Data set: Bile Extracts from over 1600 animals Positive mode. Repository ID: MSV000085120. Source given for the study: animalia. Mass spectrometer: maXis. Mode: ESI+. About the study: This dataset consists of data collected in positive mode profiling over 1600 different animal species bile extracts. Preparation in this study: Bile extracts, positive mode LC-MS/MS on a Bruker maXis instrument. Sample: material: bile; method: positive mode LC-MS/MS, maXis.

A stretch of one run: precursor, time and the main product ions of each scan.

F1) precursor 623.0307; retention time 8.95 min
      m/z  Relative
  226.959      0.15
  269.934      0.11
  287.956      0.10
  329.964      0.09
  331.952      0.12
  351.964      0.17
  393.969      0.30
  413.934      0.12
  413.985      0.16
  415.962      0.13
  455.994      0.21
  476.003      0.33
  477.988      0.44
  540.008      0.98
  540.999      0.19
  557.953      0.10
  558.004      0.38
  623.034      1.00

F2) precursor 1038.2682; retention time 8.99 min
      m/z  Relative
  167.058      0.47
  223.068      0.13
  225.046      0.35
  239.096      1.00
  241.090      0.19
  299.059      0.85
  300.056      0.14
  301.046      0.17
  355.073      0.91
  356.070      0.42
  357.069      0.16
  359.020      0.43
  360.032      0.17
  361.025      0.22
  373.079      0.19
  415.032      0.23
  419.000      0.18
  429.090      0.36

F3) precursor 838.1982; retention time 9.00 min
      m/z  Relative
  167.054      0.17
  168.053      0.14
  184.071      0.16
  226.933      0.20
  226.954      0.35
  227.057      0.12
  239.097      0.30
  241.090      0.18
  285.007      0.14
  299.052      0.18
  301.053      0.16
  302.060      0.16
  355.067      0.21
  356.064      0.28
  357.070      0.27
  360.027      0.14
  361.012      0.17
  838.198      1.00

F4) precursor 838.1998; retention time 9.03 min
      m/z  Relative
  158.969      0.11
  200.953      0.14
  226.954      0.34
  239.097      0.24
  240.100      0.10
  241.099      0.17
  299.060      0.33
  300.068      0.11
  301.065      0.24
  302.052      0.08
  355.056      0.15
  356.071      0.20
  357.066      0.27
  358.070      0.18
  359.031      0.19
  360.030      0.15
  415.033      0.13
  838.194      1.00

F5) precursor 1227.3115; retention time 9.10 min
      m/z  Relative
  259.167      0.12
  299.063      0.11
  355.060      0.15
  357.070      0.09
  371.098      0.12
  373.090      0.07
  430.093      0.07
 1091.202      0.07
 1091.290      0.08
 1092.292      0.08
 1093.285      0.10
 1157.709      0.09
 1158.706      0.08
 1198.786      0.09
 1199.760      0.07
 1225.171      0.17
 1225.303      0.71
 1227.303      1.00

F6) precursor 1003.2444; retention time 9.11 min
      m/z  Relative
  223.062      0.04
  225.050      0.04
  226.955      0.08
  299.058      0.06
  355.024      0.08
  355.068      0.11
  356.066      0.06
  357.063      0.08
  358.068      0.05
  359.025      0.07
  360.026      0.07
  361.027      0.04
  371.109      0.06
  373.100      0.05
  429.066      0.04
  430.086      0.06
  431.074      0.04
 1003.251      1.00

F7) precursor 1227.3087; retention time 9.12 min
      m/z  Relative
  167.053      0.04
  300.057      0.06
  355.065      0.08
  356.062      0.05
  357.066      0.06
  358.067      0.04
  359.035      0.04
  371.090      0.10
  372.104      0.06
  373.099      0.10
  429.089      0.08
  431.069      0.06
  447.120      0.05
  541.112      0.06
 1091.275      0.04
 1093.310      0.06
 1225.309      0.82
 1227.307      1.00

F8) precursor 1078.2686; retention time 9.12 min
      m/z  Relative
  226.913      0.04
  226.948      0.05
  259.167      0.05
  299.038      0.05
  299.059      0.07
  300.071      0.07
  355.062      0.06
  356.077      0.10
  357.063      0.05
  359.031      0.08
  361.032      0.04
  362.028      0.04
  371.101      0.09
  373.094      0.07
  543.124      0.11
 1006.234      0.09
 1007.236      0.05
 1078.263      1.00

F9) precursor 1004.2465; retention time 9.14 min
      m/z  Relative
  223.065      0.02
  225.048      0.01
  285.011      0.02
  297.084      0.01
  299.059      0.04
  300.064      0.02
  301.062      0.02
  355.070      0.07
  356.066      0.05
  357.059      0.05
  358.058      0.02
  359.030      0.02
  360.022      0.01
  361.007      0.02
  371.102      0.02
  373.096      0.04
  429.099      0.02
 1004.247      1.00

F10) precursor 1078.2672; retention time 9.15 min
      m/z  Relative
  223.062      0.03
  239.099      0.06
  299.062      0.14
  301.055      0.04
  355.065      0.10
  356.046      0.05
  357.075      0.11
  359.027      0.10
  360.024      0.05
  361.039      0.04
  371.095      0.04
  372.087      0.07
  373.092      0.05
  429.082      0.03
  431.093      0.09
  445.122      0.05
  469.087      0.03
 1078.270      1.00

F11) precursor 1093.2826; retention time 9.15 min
      m/z  Relative
  167.033      0.06
  237.076      0.27
  239.071      0.12
  285.006      0.07
  301.056      0.08
  355.070      0.18
  356.073      0.14
  357.065      0.10
  358.071      0.08
  373.090      0.10
  374.073      0.07
  375.077      0.12
  431.062      0.08
  431.097      0.11
  433.101      0.07
 1090.229      0.07
 1091.283      0.95
 1093.284      1.00

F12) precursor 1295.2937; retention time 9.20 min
      m/z  Relative
  285.042      0.16
  359.054      0.16
  467.100      0.29
  468.103      0.18
  541.118      1.00
  542.121      0.43
  543.116      0.34
  544.119      0.21
  615.141      0.22
  616.143      0.20
  729.151      0.29
  730.147      0.17
  731.149      0.14
 1225.301      0.28
 1226.306      0.32
 1227.303      0.36
 1228.316      0.21
 1229.298      0.12

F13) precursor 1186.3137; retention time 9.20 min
      m/z  Relative
  167.056      0.27
  225.044      0.37
  226.045      0.16
  239.096      1.00
  240.097      0.19
  299.059      0.91
  300.059      0.22
  355.067      0.78
  356.070      0.29
  357.057      0.15
  359.026      0.44
  360.026      0.14
  373.079      0.17
  415.033      0.15
  429.085      0.44
  430.091      0.18
  431.086      0.15
  503.104      0.21

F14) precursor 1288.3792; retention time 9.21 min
      m/z  Relative
  285.032      0.15
  359.057      0.32
  467.081      0.26
  541.048      0.21
  541.121      1.00
  542.105      0.22
  615.138      0.32
  616.133      0.23
  729.144      0.26
 1225.314      0.82
 1226.302      0.80
 1227.301      0.58
 1228.297      0.73
 1229.308      0.32
 1247.266      0.14
 1285.277      0.20
 1286.271      0.20
 1286.325      0.19

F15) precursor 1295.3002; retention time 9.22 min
      m/z  Relative
  285.039      0.12
  359.055      0.15
  467.098      0.30
  541.121      1.00
  542.119      0.43
  543.121      0.26
  615.143      0.27
  616.138      0.16
  617.135      0.10
  655.124      0.12
  729.155      0.28
  730.156      0.19
  731.151      0.15
 1225.306      0.23
 1226.316      0.32
 1227.316      0.31
 1228.311      0.20
 1229.307      0.13

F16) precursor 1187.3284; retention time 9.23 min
      m/z  Relative
  167.057      0.35
  225.044      0.33
  239.096      0.92
  240.099      0.24
  295.106      0.18
  299.061      1.00
  300.066      0.26
  301.061      0.21
  355.069      0.87
  356.074      0.32
  357.064      0.16
  359.028      0.44
  373.078      0.18
  415.036      0.21
  429.089      0.64
  430.089      0.21
  431.087      0.20
  503.107      0.23

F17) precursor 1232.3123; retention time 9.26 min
      m/z  Relative
 1227.310      0.52
 1228.308      0.92
 1229.306      1.00
 1230.308      0.70
 1232.301      0.14

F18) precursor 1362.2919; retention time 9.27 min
      m/z  Relative
  541.063      0.06
  541.126      0.11
  542.119      0.13
  543.111      0.07
  582.111      0.05
  615.142      0.06
  616.139      0.05
  729.149      0.07
  731.153      0.05
 1225.311      0.88
 1226.302      0.86
 1227.303      1.00
 1228.072      0.04
 1228.311      0.60
 1229.078      0.04
 1229.300      0.32
 1230.306      0.21
 1248.298      0.04

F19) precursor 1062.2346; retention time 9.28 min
      m/z  Relative
  223.062      0.10
  224.065      0.09
  225.057      0.11
  286.015      0.08
  298.103      0.08
  299.069      0.16
  355.067      0.45
  356.047      0.13
  357.067      0.15
  358.982      0.08
  359.022      0.10
  361.025      0.18
  371.094      0.14
  372.096      0.10
  429.090      0.08
  430.061      0.09
  431.076      0.11
 1062.231      1.00

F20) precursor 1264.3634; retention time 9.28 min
      m/z  Relative
  225.040      0.21
  239.095      0.52
  299.061      0.58
  300.064      0.15
  355.067      1.00
  356.073      0.42
  359.028      0.45
  360.018      0.18
  371.100      0.62
  372.101      0.31
  373.082      0.31
  415.031      0.15
  429.086      0.76
  430.092      0.32
  431.086      0.22
  445.118      0.31
  446.117      0.17
  503.109      0.23

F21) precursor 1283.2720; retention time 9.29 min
      m/z  Relative
  355.042      0.14
  355.077      0.06
  371.079      0.06
  373.111      0.07
  467.102      0.07
  541.122      0.19
 1225.098      0.08
 1225.300      0.75
 1226.018      0.06
 1226.159      0.16
 1226.311      0.71
 1227.085      0.06
 1227.139      0.08
 1227.313      1.00
 1228.305      0.50
 1229.298      0.28
 1230.298      0.06
 1283.274      0.07

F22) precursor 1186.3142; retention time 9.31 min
      m/z  Relative
  167.058      0.40
  225.044      0.42
  239.095      1.00
  240.098      0.20
  295.102      0.17
  299.061      0.83
  300.062      0.26
  301.055      0.14
  355.067      0.81
  356.068      0.32
  357.069      0.17
  359.028      0.47
  373.078      0.14
  415.037      0.22
  429.086      0.48
  430.086      0.20
  431.085      0.13
  503.108      0.14

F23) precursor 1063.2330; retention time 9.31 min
      m/z  Relative
  169.060      0.05
  286.010      0.06
  299.069      0.06
  301.063      0.04
  356.075      0.09
  357.061      0.08
  360.029      0.08
  361.028      0.07
  372.100      0.17
  373.095      0.12
  374.086      0.10
  429.099      0.05
  431.095      0.05
 1061.235      0.75
 1063.238      1.00

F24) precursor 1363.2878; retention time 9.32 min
      m/z  Relative
  468.098      0.05
  469.124      0.07
  541.114      0.11
  542.130      0.07
  544.099      0.06
  615.150      0.07
  729.129      0.06
 1225.103      0.08
 1225.309      0.57
 1226.239      0.33
 1226.310      1.00
 1227.096      0.05
 1227.200      0.27
 1227.301      1.00
 1228.307      0.57
 1229.306      0.46
 1230.284      0.19
 1231.315      0.07

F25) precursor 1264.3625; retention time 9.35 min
      m/z  Relative
  167.059      0.11
  223.068      0.11
  239.096      0.47
  299.059      0.43
  300.054      0.15
  355.070      1.00
  356.067      0.21
  357.071      0.21
  359.029      0.23
  371.097      0.54
  372.110      0.13
  373.082      0.20
  429.086      0.56
  430.085      0.18
  431.084      0.16
  445.124      0.19
  446.124      0.13
  503.107      0.18

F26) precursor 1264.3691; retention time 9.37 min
      m/z  Relative
  225.044      0.18
  239.094      0.51
  299.062      0.52
  355.069      1.00
  356.072      0.39
  357.066      0.23
  359.027      0.30
  371.100      0.65
  372.101      0.22
  373.083      0.40
  429.088      0.68
  430.069      0.28
  430.093      0.33
  431.081      0.22
  445.118      0.29
  446.119      0.16
  447.116      0.15
  503.111      0.23

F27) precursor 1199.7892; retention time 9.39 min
      m/z  Relative
  225.043      0.09
 1065.232      0.05
 1197.787      0.06
 1199.776      1.00

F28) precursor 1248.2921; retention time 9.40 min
      m/z  Relative
  225.043      0.11
  239.090      0.29
  299.059      0.11
  355.071      0.24
  356.073      0.11
  360.028      0.10
  374.078      0.10
  429.097      0.19
  467.096      0.38
  468.105      0.20
  541.124      1.00
  542.117      0.43
  543.121      0.18
  544.112      0.19
  615.149      0.20
  616.142      0.19
  729.147      0.12
  731.143      0.12

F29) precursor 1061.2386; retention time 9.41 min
      m/z  Relative
  167.051      0.09
  223.063      0.15
  285.001      0.12
  299.052      0.17
  355.068      0.40
  356.056      0.09
  357.073      0.21
  359.026      0.15
  360.027      0.11
  371.102      0.17
  372.103      0.10
  373.096      0.18
  375.078      0.11
  429.088      0.11
  430.092      0.09
  431.096      0.10
  445.102      0.13
 1061.243      1.00

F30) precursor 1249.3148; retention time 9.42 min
      m/z  Relative
  239.100      0.21
  285.044      0.18
  299.065      0.20
  355.070      0.29
  360.057      0.14
  429.089      0.12
  467.047      0.20
  467.106      0.32
  468.087      0.16
  541.124      1.00
  542.121      0.44
  543.119      0.49
  544.137      0.22
  615.144      0.24
  617.145      0.23
  729.151      0.25
  730.170      0.13
  731.111      0.13
